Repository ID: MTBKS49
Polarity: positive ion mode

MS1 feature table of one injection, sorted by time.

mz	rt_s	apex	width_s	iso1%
680.267	916	3.7e1	4	-
730.421	916	1.5e2	7	-
715.404	916	1.4e2	8	46
767.487	916	1.4e2	7	-
729.384	916	1.3e2	5	-
725.454	916	1.2e2	7	67
753.461	916	1.1e2	5	-
731.401	916	1.1e2	5	-
826.549	916	9.9e1	5	-
773.392	916	9.0e1	6	-
809.429	916	8.6e1	9	-
821.475	916	7.0e1	6	-
690.408	916	6.9e1	6	-
1213.533	916	5.7e1	6	86
543.373	916	5.6e1	5	-
799.942	916	5.5e1	7	-
737.345	916	5.2e1	3	-
720.438	916	5.0e1	6	-
349.130	916	4.8e1	4	-
483.255	916	4.4e1	3	-
858.535	916	4.2e1	4	-
825.380	916	3.6e1	5	-
435.284	916	3.4e1	8	-
609.275	917	1.4e2	8	44
724.424	917	1.2e2	6	-
769.396	917	9.5e1	8	-
675.278	917	8.5e1	9	-
879.557	917	8.0e1	8	71
595.015	917	7.7e1	3	-
660.414	917	7.4e1	6	-
1213.546	917	7.0e1	4	69
689.274	917	6.9e1	5	-
700.430	917	6.7e1	7	-
703.273	917	5.2e1	3	-
947.517	917	4.7e1	4	-
461.316	917	4.4e1	6	-
410.694	917	3.5e1	5	-
639.274	917	1.1e2	10	-
633.412	917	6.5e1	6	-
798.952	917	6.3e1	6	-
738.489	917	6.0e1	6	-
597.294	917	5.2e1	3	-
493.307	917	3.4e1	5	-
735.400	918	1.5e2	6	-
781.509	918	9.3e1	6	-
608.266	918	8.2e1	7	-
640.263	918	7.5e1	4	-
661.420	918	5.8e1	5	-
665.400	918	5.8e1	4	-
643.443	918	5.1e1	5	-
647.399	918	5.1e1	5	-
714.484	918	4.1e1	5	-
695.358	918	8.4e1	8	-
823.535	918	8.3e1	5	-
106.908	918	6.8e1	23	-
615.260	918	5.1e1	4	-
878.563	918	3.9e1	3	-
653.264	919	1.4e2	8	-
719.420	919	1.1e2	12	-
595.834	919	4.5e1	5	-
607.268	919	9.8e1	7	-
1022.554	919	5.2e1	7	-
611.282	920	9.7e1	7	-
727.477	920	1.0e2	4	-
282.276	920	5.7e1	21	-
182.962	920	5.7e1	30	-
533.357	920	3.7e1	4	-
1008.576	921	4.4e1	5	-
979.517	921	3.8e1	4	-
585.442	921	1.4e2	10	-
727.469	921	1.1e2	4	-
1021.550	921	9.0e1	8	-
692.422	921	8.6e1	6	-
765.397	921	8.4e1	3	-
754.481	921	7.2e1	10	-
401.200	921	5.3e1	6	-
184.982	921	4.7e1	3	-
381.156	922	1.4e2	7	-
798.505	922	1.2e2	5	-
899.416	922	1.1e2	7	-
836.549	922	1.1e2	6	-
788.487	922	9.7e1	9	-
880.574	922	7.8e1	6	-
705.415	922	7.8e1	10	-
697.378	922	7.2e1	6	-
616.427	922	7.0e1	3	-
607.284	922	5.4e1	3	-
806.954	922	5.4e1	7	82
871.397	922	5.3e1	7	-
813.951	922	4.9e1	4	-
461.319	922	4.8e1	4	-
520.247	922	4.7e1	7	-
850.440	922	4.4e1	5	-
565.414	922	4.3e1	6	-
703.455	922	3.9e1	4	-
229.144	922	3.5e1	5	-
615.435	922	1.5e2	4	-
901.416	922	1.2e2	5	52
597.418	922	9.9e1	6	-
725.365	922	8.9e1	3	-
426.208	922	7.9e1	6	55
699.410	922	7.6e1	3	-
766.419	922	7.0e1	4	-
809.546	922	6.9e1	7	-
1007.574	922	6.8e1	5	-
895.427	922	5.3e1	6	-
507.336	922	4.5e1	5	-
812.953	922	4.2e1	4	-
996.385	922	4.2e1	5	-
882.568	922	3.7e1	5	-
793.489	923	1.5e2	6	-
587.399	923	9.7e1	6	48
895.593	923	9.6e1	4	-
856.541	923	8.6e1	9	-
822.965	923	8.2e1	5	-
772.479	923	7.8e1	7	-
547.360	923	7.4e1	6	44
888.435	923	5.9e1	5	-
847.480	923	5.3e1	7	-
864.573	923	4.4e1	3	-
381.260	923	1.4e2	6	-
795.510	923	1.2e2	7	-
877.560	923	1.2e2	5	-
475.303	923	8.9e1	6	-
765.388	923	8.9e1	6	-
872.563	923	6.1e1	8	-
262.252	923	5.9e1	9	-
507.325	923	4.8e1	5	-
881.576	923	4.5e1	4	-
773.404	923	4.3e1	4	-
704.422	924	1.3e2	6	-
814.524	924	1.2e2	4	-
843.453	924	1.2e2	6	-
900.431	924	6.5e1	4	-
850.567	924	5.2e1	5	-
701.429	924	4.8e1	6	-
602.443	924	4.5e1	5	-
718.423	924	6.7e1	6	-
844.474	924	6.4e1	11	-
719.410	924	6.0e1	5	-
643.463	924	5.2e1	7	-
700.429	924	4.4e1	9	-
1002.607	924	4.4e1	3	-
349.234	924	4.4e1	4	-
861.525	925	1.1e2	4	-
772.492	925	6.4e1	11	-
177.054	925	5.4e1	8	-
721.394	925	3.9e1	3	-
637.268	925	4.9e1	3	-
873.553	925	4.1e1	6	-
752.471	926	1.4e2	10	-
244.189	926	8.2e1	6	-
751.402	926	7.2e1	3	-
808.548	926	6.3e1	4	-
626.453	926	6.1e1	9	-
723.470	926	4.9e1	5	-
228.194	926	1.3e2	7	-
483.253	926	6.2e1	4	-
850.552	926	4.4e1	5	-
713.357	926	3.7e1	4	-
758.432	927	9.4e1	6	-
226.180	927	6.9e1	7	-
637.361	927	4.7e1	6	-
746.453	927	1.2e2	5	72
718.398	927	7.7e1	4	-
149.023	927	6.9e1	50	-
706.395	927	4.5e1	4	-
140.988	927	4.2e1	7	-
806.539	928	1.4e2	5	65
790.473	928	1.1e2	7	-
804.496	928	8.4e1	5	-
543.400	928	8.0e1	7	-
740.499	928	7.4e1	10	-
678.366	928	6.5e1	5	56
561.413	928	5.7e1	5	-
643.452	928	4.8e1	8	-
272.272	928	7.9e1	3	-
751.390	928	7.7e1	4	-
781.505	928	7.0e1	6	-
483.258	928	6.1e1	6	-
335.263	928	5.1e1	6	-
708.465	928	3.4e1	5	-
717.393	929	1.2e2	4	-
711.358	929	8.9e1	5	-
643.258	929	5.3e1	14	-
663.378	929	4.9e1	4	-
117.962	929	3.8e1	10	-
101.007	929	3.5e1	5	-
807.525	930	8.5e1	3	-
798.528	930	8.5e1	9	-
707.441	930	7.3e1	13	-
767.492	930	5.4e1	6	-
672.421	930	7.6e1	18	-
805.519	930	5.8e1	3	-
1071.648	930	4.5e1	6	91
993.557	930	3.4e1	6	-
803.487	931	1.4e2	6	-
590.481	931	7.7e1	14	-
770.532	931	6.9e1	10	-
592.270	931	3.7e1	5	-
685.278	931	8.1e1	3	-
969.572	932	5.3e1	7	-
777.443	932	5.0e1	4	-
782.548	932	5.0e1	2	-
701.417	932	4.3e1	13	-
986.582	932	9.7e1	13	42
489.350	932	3.5e1	2	-
986.573	933	8.5e1	7	-
271.275	933	7.4e1	7	-
571.471	933	5.6e1	4	-
654.264	933	5.5e1	13	-
221.155	933	5.2e1	3	-
736.491	933	4.3e1	3	-
648.404	933	4.2e1	8	-
229.140	933	3.6e1	11	-
587.450	933	6.5e1	6	-
343.224	933	5.0e1	7	-
981.623	933	4.8e1	11	-
262.251	933	4.7e1	11	-
415.248	933	4.1e1	4	-
652.257	933	3.8e1	8	-
605.473	933	3.7e1	10	-
665.401	934	9.1e1	5	56
685.271	934	8.1e1	2	-
243.886	934	5.2e1	3	-
663.390	934	4.9e1	6	-
603.444	934	4.9e1	7	-
963.603	934	4.5e1	16	-
649.408	934	1.4e2	5	48
722.471	934	9.9e1	8	-
744.429	934	7.5e1	4	-
335.257	934	7.4e1	13	-
571.463	934	7.1e1	9	-
775.510	934	6.6e1	7	-
825.541	934	5.5e1	6	-
688.429	934	4.9e1	5	-
962.602	934	3.7e1	6	-
647.396	934	3.7e1	6	-
333.206	934	3.6e1	6	-
615.399	935	1.4e2	5	-
631.420	935	9.6e1	7	-
632.418	935	9.1e1	5	-
316.200	935	7.2e1	7	-
650.424	935	6.7e1	7	-
291.194	935	5.8e1	6	-
315.193	935	5.8e1	8	-
697.397	935	5.4e1	4	-
671.272	935	4.6e1	3	-
436.297	935	4.6e1	7	-
951.564	935	3.9e1	8	73
382.241	935	3.7e1	7	-
967.553	935	3.7e1	9	-
653.263	935	1.2e2	6	-
435.289	935	1.2e2	7	28
613.440	935	1.0e2	5	-
451.283	935	1.0e2	7	-
838.565	935	9.0e1	7	57
743.400	935	8.8e1	8	-
399.249	935	7.2e1	4	-
709.382	935	7.2e1	5	-
381.241	935	7.1e1	8	-
788.517	935	6.0e1	8	-
644.455	935	5.6e1	3	-
452.287	935	5.3e1	5	-
830.507	935	4.7e1	4	-
673.417	935	4.7e1	9	-
529.386	935	4.7e1	4	41
848.524	935	4.6e1	13	-
318.214	935	4.6e1	8	-
651.416	935	4.5e1	5	-
820.503	935	4.3e1	4	-
359.224	935	3.7e1	7	-
961.585	935	3.6e1	11	-
469.297	935	3.5e1	6	-
901.431	935	3.5e1	7	-
770.515	936	6.5e1	9	-
842.563	936	5.6e1	8	-
759.421	936	4.8e1	4	-
467.274	936	4.7e1	4	-
734.432	936	4.6e1	3	-
229.142	936	4.6e1	6	-
704.416	936	4.5e1	11	-
854.549	936	3.8e1	6	-
605.463	936	3.7e1	6	-
681.402	936	3.6e1	4	-
790.466	936	1.2e2	5	-
704.429	936	5.5e1	5	-
597.488	936	5.3e1	9	-
715.204	936	3.6e1	14	-
893.563	936	3.6e1	8	-
784.483	937	1.1e2	6	-
843.474	937	1.0e2	7	65
625.448	937	9.5e1	6	47
643.456	937	8.5e1	7	-
782.567	937	6.7e1	7	-
597.481	937	5.9e1	8	-
736.476	937	4.6e1	3	-
883.464	937	4.2e1	5	-
711.372	937	3.6e1	4	-
797.535	937	6.3e1	9	-
762.486	937	5.8e1	11	-
491.362	937	4.1e1	7	-
598.485	937	4.1e1	5	-
763.503	938	6.0e1	4	-
845.495	938	4.2e1	6	-
417.242	938	4.2e1	9	-
723.340	938	7.5e1	3	-
728.465	938	7.2e1	4	-
760.483	938	4.5e1	3	-
338.339	938	4.5e1	17	-
417.231	938	4.0e1	4	-
985.570	939	1.4e2	15	-
826.548	939	6.8e1	6	-
337.269	939	4.6e1	7	-
433.291	939	4.3e1	10	-
980.615	939	8.6e1	12	58
987.571	939	4.7e1	3	-
740.509	939	4.6e1	5	-
675.432	939	4.1e1	2	-
639.301	940	1.2e2	3	-
762.496	940	5.1e1	4	-
529.393	940	5.0e1	5	-
885.460	940	4.4e1	14	71
719.439	940	4.0e1	6	-
731.436	940	1.2e2	10	46
847.517	940	9.8e1	11	-
727.442	940	9.5e1	5	-
685.284	940	6.5e1	3	-
726.475	940	6.2e1	4	-
746.481	940	5.4e1	11	-
695.388	940	5.3e1	5	-
712.450	940	4.8e1	5	-
138.977	940	4.6e1	9	-
701.283	940	4.4e1	7	-
727.427	941	8.9e1	6	-
503.366	941	8.6e1	6	-
531.395	941	6.4e1	6	-
777.444	941	5.3e1	2	-
736.400	941	4.4e1	3	-
722.455	941	3.5e1	4	-
103.958	941	4.6e1	77	-
711.351	941	3.6e1	5	-
505.383	941	3.4e1	4	-
969.580	942	1.1e2	17	-
691.274	942	6.8e1	6	49
964.618	942	6.4e1	10	-
673.283	942	4.9e1	6	-
686.273	942	4.5e1	3	-
843.547	942	3.8e1	4	-
988.618	942	9.8e1	5	-
703.282	942	6.6e1	6	-
489.353	942	5.0e1	9	-
993.578	943	1.5e2	9	57
623.273	943	4.9e1	6	-
1009.557	943	4.3e1	8	-
672.426	943	4.1e1	3	-
282.275	943	3.9e1	2	-
636.269	944	6.8e1	4	-
687.264	944	3.9e1	3	-
391.284	944	5.7e1	26	-
989.626	944	5.6e1	9	-
659.253	945	1.1e2	6	34
975.561	945	6.2e1	9	-
578.270	945	5.8e1	6	-
177.054	945	5.2e1	20	-
991.551	945	3.7e1	4	-
651.277	945	5.6e1	5	-
977.582	945	5.0e1	11	68
652.272	945	4.1e1	5	-
729.456	946	7.9e1	9	-
653.275	946	5.5e1	4	-
656.287	946	3.8e1	4	-
827.480	946	1.5e2	5	-
782.550	946	9.7e1	12	-
583.420	946	9.0e1	4	-
578.259	946	4.8e1	6	-
806.540	947	1.5e2	4	-
780.512	947	1.2e2	8	70
747.494	947	9.9e1	10	-
282.275	947	4.4e1	5	-
665.380	947	4.1e1	4	-
805.483	948	1.0e2	6	-
629.467	948	6.7e1	10	-
808.537	948	6.4e1	5	-
970.587	948	7.3e1	8	-
851.559	948	6.0e1	6	-
784.467	948	4.9e1	5	-
686.441	948	3.6e1	6	-
704.402	948	3.6e1	7	-
907.588	949	1.3e2	5	73
754.489	949	1.1e2	3	70
868.587	949	9.7e1	6	-
607.303	949	7.6e1	4	-
727.437	949	6.7e1	7	-
818.493	949	6.3e1	4	-
632.405	949	3.8e1	6	-
541.386	949	1.5e2	5	35
837.466	949	1.2e2	6	-
848.512	949	1.1e2	6	55
779.408	949	9.6e1	6	-
